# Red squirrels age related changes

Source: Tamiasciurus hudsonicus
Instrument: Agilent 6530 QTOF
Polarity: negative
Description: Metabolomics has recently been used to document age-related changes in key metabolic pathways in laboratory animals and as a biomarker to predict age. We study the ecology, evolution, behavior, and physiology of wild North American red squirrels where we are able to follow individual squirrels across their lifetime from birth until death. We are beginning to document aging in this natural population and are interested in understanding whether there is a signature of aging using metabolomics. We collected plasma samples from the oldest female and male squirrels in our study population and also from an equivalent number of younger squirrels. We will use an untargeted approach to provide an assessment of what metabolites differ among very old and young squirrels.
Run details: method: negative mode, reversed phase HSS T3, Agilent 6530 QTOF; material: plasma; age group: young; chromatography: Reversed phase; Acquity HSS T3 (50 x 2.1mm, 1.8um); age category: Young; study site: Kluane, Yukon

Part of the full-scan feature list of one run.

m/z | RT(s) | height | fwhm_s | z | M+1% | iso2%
436.089 | 1303 | 1.9e3 | 4 | 1 | 27 | 62
620.275 | 1303 | 1.5e3 | 6 | - | - | -
433.132 | 1303 | 1.4e3 | 4 | - | - | -
850.521 | 1303 | 1.4e3 | 3 | - | - | -
689.402 | 1303 | 1.1e3 | 2 | - | - | -
269.212 | 1303 | 2.1e3 | 5 | - | - | -
199.171 | 1303 | 1.3e3 | 5 | - | - | -
698.295 | 1303 | 1.1e3 | 3 | - | - | -
257.211 | 1303 | 1.1e3 | 5 | - | - | -
277.145 | 1304 | 3.4e3 | 4 | - | - | -
481.283 | 1304 | 3.1e3 | 3 | - | - | -
578.256 | 1304 | 1.4e3 | 3 | - | - | -
378.270 | 1305 | 1.9e3 | 7 | - | - | -
465.314 | 1305 | 1.4e3 | 5 | - | - | -
102.953 | 1305 | 2.3e3 | 16 | - | - | -
223.171 | 1305 | 2.0e3 | 4 | - | - | -
542.252 | 1305 | 1.3e3 | 5 | - | - | -
389.208 | 1305 | 1.2e3 | 7 | - | - | -
407.278 | 1306 | 3.0e3 | 4 | 1 | 24 | -
681.385 | 1306 | 2.2e3 | 4 | 1 | 34 | -
528.286 | 1306 | 2.1e3 | 7 | 1 | 39 | -
433.297 | 1307 | 2.0e3 | 7 | 1 | 33 | -
305.175 | 1307 | 1.5e3 | 4 | - | - | -
344.225 | 1307 | 2.7e3 | 4 | - | - | -
187.132 | 1307 | 1.6e3 | 3 | - | - | -
305.179 | 1307 | 1.4e3 | 6 | - | - | -
595.382 | 1307 | 1.2e3 | 5 | - | - | -
553.408 | 1308 | 1.1e3 | 3 | - | - | -
271.228 | 1308 | 3.0e3 | 4 | - | - | -
437.290 | 1308 | 1.8e3 | 3 | - | - | -
279.232 | 1309 | 4.3e3 | 4 | - | - | -
459.274 | 1309 | 1.7e3 | 2 | - | - | -
697.367 | 1309 | 1.3e3 | 7 | - | - | -
631.381 | 1309 | 1.1e3 | 3 | - | - | -
328.101 | 1309 | 4.6e3 | 7 | - | - | -
623.377 | 1309 | 2.2e3 | 4 | - | - | -
478.171 | 1309 | 1.4e3 | 5 | - | - | -
446.229 | 1310 | 5.0e3 | 4 | 1 | 25 | -
319.226 | 1310 | 4.2e3 | 3 | 1 | 27 | -
555.423 | 1310 | 2.3e3 | 3 | 1 | 38 | -
436.201 | 1310 | 2.2e3 | 3 | - | - | -
396.216 | 1310 | 1.5e3 | 6 | - | - | -
478.165 | 1310 | 1.4e3 | 4 | - | - | -
465.107 | 1310 | 1.3e3 | 4 | - | - | -
405.261 | 1310 | 1.3e3 | 6 | - | - | -
198.932 | 1310 | 1.2e3 | 6 | - | - | -
325.181 | 1310 | 1.1e3 | 5 | - | - | -
333.219 | 1310 | 6.9e3 | 8 | 1 | 24 | -
365.230 | 1310 | 6.5e3 | 6 | 1 | 22 | -
329.128 | 1310 | 6.3e3 | 3 | 1 | 18 | -
550.301 | 1310 | 4.8e3 | 3 | - | - | -
359.221 | 1310 | 4.1e3 | 3 | - | - | -
450.265 | 1310 | 4.1e3 | 4 | - | - | -
325.116 | 1310 | 3.6e3 | 3 | 1 | 24 | -
455.252 | 1310 | 3.0e3 | 7 | 1 | 28 | -
356.061 | 1310 | 2.9e3 | 3 | - | - | -
102.955 | 1310 | 2.8e3 | 5 | - | - | -
355.203 | 1310 | 2.7e3 | 6 | - | - | -
433.220 | 1310 | 2.6e3 | 6 | 1 | 22 | -
128.950 | 1310 | 2.4e3 | 26 | - | - | -
381.260 | 1310 | 2.3e3 | 10 | - | - | -
705.458 | 1310 | 2.3e3 | 3 | 1 | 47 | -
248.961 | 1310 | 2.2e3 | 35 | - | - | -
380.168 | 1310 | 2.2e3 | 4 | - | - | -
619.283 | 1310 | 2.1e3 | 2 | - | - | -
309.173 | 1310 | 1.9e3 | 5 | - | - | -
297.394 | 1310 | 1.9e3 | 5 | - | - | -
393.103 | 1310 | 1.8e3 | 4 | - | - | -
110.976 | 1310 | 1.8e3 | 47 | - | - | -
519.401 | 1310 | 1.8e3 | 4 | - | - | -
637.470 | 1310 | 1.8e3 | 3 | 1 | 46 | -
576.286 | 1310 | 1.7e3 | 4 | - | - | -
569.264 | 1310 | 1.7e3 | 4 | 1 | 39 | -
773.445 | 1310 | 1.7e3 | 3 | 1 | 60 | -
625.294 | 1310 | 1.6e3 | 3 | - | - | -
531.443 | 1310 | 1.6e3 | 4 | - | - | -
327.042 | 1310 | 1.6e3 | 5 | - | - | -
471.122 | 1310 | 1.5e3 | 4 | - | - | -
711.478 | 1310 | 1.5e3 | 2 | - | - | -
356.215 | 1310 | 1.4e3 | 3 | - | - | -
481.302 | 1310 | 1.3e3 | 5 | - | - | -
280.619 | 1310 | 1.2e3 | 7 | - | - | -
757.489 | 1310 | 1.1e3 | 3 | - | - | -
501.273 | 1311 | 4.5e3 | 2 | - | - | -
403.133 | 1311 | 4.3e3 | 4 | 1 | 16 | -
551.294 | 1311 | 4.2e3 | 4 | - | - | -
360.015 | 1311 | 3.3e3 | 4 | - | - | -
643.489 | 1311 | 3.0e3 | 3 | 1 | 45 | -
655.442 | 1311 | 2.8e3 | 3 | - | - | -
347.102 | 1311 | 2.7e3 | 5 | 1 | 19 | 38
293.247 | 1311 | 2.5e3 | 4 | - | - | -
362.010 | 1311 | 2.4e3 | 3 | - | - | -
295.157 | 1311 | 2.1e3 | 4 | - | - | -
358.058 | 1311 | 2.0e3 | 4 | - | - | -
366.093 | 1311 | 1.6e3 | 4 | - | - | -
279.166 | 1311 | 1.5e3 | 4 | - | - | -
579.417 | 1311 | 1.3e3 | 3 | - | - | -
779.469 | 1311 | 1.3e3 | 3 | - | - | -
345.103 | 1311 | 1.2e3 | 5 | - | - | -
339.072 | 1311 | 1.2e3 | 5 | - | - | -
353.102 | 1311 | 1.2e3 | 3 | - | - | -
547.287 | 1311 | 1.2e3 | 4 | - | - | -
193.857 | 1311 | 1.2e3 | 3 | - | - | -
316.075 | 1311 | 1.2e3 | 4 | - | - | -
323.193 | 1311 | 1.2e3 | 5 | - | - | -
520.264 | 1311 | 1.2e3 | 2 | - | - | -
115.920 | 1311 | 1.1e3 | 12 | - | - | -
784.474 | 1311 | 4.3e3 | 3 | 1 | 41 | -
895.557 | 1311 | 3.9e3 | 3 | - | - | -
498.268 | 1311 | 2.6e3 | 2 | - | - | -
854.547 | 1311 | 2.3e3 | 2 | - | - | -
657.438 | 1311 | 1.7e3 | 3 | - | - | -
497.181 | 1311 | 1.6e3 | 2 | - | - | -
499.280 | 1311 | 1.5e3 | 2 | - | - | -
407.278 | 1311 | 1.5e3 | 12 | - | - | -
938.644 | 1311 | 1.3e3 | 3 | - | - | -
376.117 | 1311 | 1.2e3 | 4 | - | - | -
502.291 | 1312 | 6.1e3 | 4 | - | - | -
419.165 | 1312 | 3.2e3 | 3 | - | - | -
284.223 | 1312 | 2.3e3 | 3 | - | - | -
314.120 | 1312 | 2.2e3 | 5 | - | - | -
723.422 | 1312 | 2.2e3 | 4 | 1 | 40 | 35
359.115 | 1312 | 2.0e3 | 4 | - | - | -
699.371 | 1312 | 1.4e3 | 9 | - | - | -
620.275 | 1312 | 6.1e3 | 4 | - | - | -
634.246 | 1312 | 5.9e3 | 4 | 1 | 50 | 15
648.262 | 1312 | 5.1e3 | 4 | 1 | 39 | -
698.292 | 1312 | 4.1e3 | 3 | - | - | -
622.273 | 1312 | 2.3e3 | 4 | 1 | 43 | -
58.997 | 1312 | 2.0e3 | 3 | - | - | -
516.287 | 1312 | 1.8e3 | 4 | 1 | 43 | -
621.287 | 1312 | 1.8e3 | 5 | - | - | -
882.545 | 1312 | 1.5e3 | 4 | 1 | 47 | -
594.302 | 1312 | 1.5e3 | 3 | - | - | -
677.423 | 1312 | 1.3e3 | 4 | - | - | -
881.520 | 1312 | 1.2e3 | 3 | - | - | -
497.288 | 1313 | 4.2e3 | 3 | - | - | -
465.280 | 1313 | 4.2e3 | 3 | 1 | 33 | -
243.196 | 1313 | 3.4e3 | 4 | - | - | -
946.609 | 1313 | 2.3e3 | 3 | - | - | -
688.262 | 1313 | 2.0e3 | 4 | - | - | -
692.272 | 1313 | 1.5e3 | 3 | - | - | -
766.274 | 1313 | 1.4e3 | 3 | - | - | -
369.224 | 1313 | 1.3e3 | 2 | - | - | -
285.243 | 1313 | 2.7e3 | 10 | - | - | -
449.152 | 1313 | 1.3e3 | 3 | - | - | -
991.579 | 1314 | 3.4e3 | 3 | 1 | 57 | -
739.413 | 1314 | 2.3e3 | 3 | 1 | 49 | -
962.503 | 1314 | 2.2e3 | 3 | 1 | 48 | -
761.399 | 1314 | 1.4e3 | 3 | 1 | 37 | -
790.554 | 1314 | 1.2e3 | 5 | - | - | -
807.508 | 1314 | 4.7e3 | 3 | 1 | 56 | -
665.390 | 1314 | 2.1e3 | 4 | - | - | -
743.272 | 1314 | 2.0e3 | 2 | - | - | -
269.212 | 1314 | 1.7e3 | 8 | - | - | -
858.518 | 1314 | 1.6e3 | 4 | - | - | -
952.482 | 1314 | 1.2e3 | 3 | 1 | 67 | -
422.108 | 1314 | 1.1e3 | 4 | - | - | -
852.469 | 1315 | 4.7e3 | 3 | 1 | 42 | -
531.133 | 1315 | 4.0e3 | 5 | 1 | 33 | 17
581.162 | 1315 | 2.1e3 | 5 | 1 | 26 | -
536.091 | 1315 | 1.5e3 | 3 | - | - | -
462.182 | 1315 | 1.4e3 | 5 | - | - | -
557.264 | 1315 | 1.4e3 | 4 | - | - | -
967.575 | 1315 | 1.3e3 | 4 | 1 | 63 | -
513.175 | 1315 | 6.5e3 | 4 | 1 | 27 | -
838.333 | 1315 | 5.0e3 | 3 | - | - | -
845.376 | 1315 | 4.2e3 | 3 | 1 | 39 | -
475.132 | 1315 | 3.5e3 | 3 | 1 | 33 | -
505.073 | 1315 | 3.4e3 | 4 | - | - | -
542.038 | 1315 | 3.0e3 | 2 | - | - | -
503.075 | 1315 | 2.9e3 | 3 | - | - | -
835.348 | 1315 | 2.7e3 | 3 | 1 | 73 | 77
494.109 | 1315 | 2.6e3 | 2 | 1 | 47 | -
525.132 | 1315 | 2.4e3 | 5 | 1 | 25 | 45
153.868 | 1315 | 2.3e3 | 3 | - | - | -
197.808 | 1315 | 2.3e3 | 2 | - | - | -
534.094 | 1315 | 2.3e3 | 4 | - | - | -
505.132 | 1315 | 2.1e3 | 5 | - | - | -
478.293 | 1315 | 1.9e3 | 8 | - | - | -
882.276 | 1315 | 1.6e3 | 2 | - | - | -
575.151 | 1315 | 1.6e3 | 4 | - | - | -
155.866 | 1315 | 1.2e3 | 4 | - | - | -
493.135 | 1315 | 1.1e3 | 5 | - | - | -
506.129 | 1316 | 5.0e3 | 5 | - | - | -
507.152 | 1316 | 3.8e3 | 5 | - | - | -
517.114 | 1316 | 2.7e3 | 4 | - | - | -
857.333 | 1316 | 1.7e3 | 3 | - | - | -
913.366 | 1316 | 1.5e3 | 3 | 1 | 50 | -
771.417 | 1316 | 1.2e3 | 9 | 1 | 64 | -
924.501 | 1316 | 1.2e3 | 3 | - | - | -
271.227 | 1316 | 4.0e3 | 4 | - | - | -
447.189 | 1316 | 3.8e3 | 5 | 1 | 24 | -
727.446 | 1316 | 3.6e3 | 3 | 1 | 46 | -
503.141 | 1316 | 2.6e3 | 5 | - | - | -
450.264 | 1316 | 2.5e3 | 4 | - | - | -
610.248 | 1316 | 1.9e3 | 7 | 1 | 44 | -
938.503 | 1316 | 1.6e3 | 4 | 1 | 58 | 29
749.424 | 1316 | 1.4e3 | 4 | - | - | -
571.135 | 1316 | 1.4e3 | 5 | - | - | -
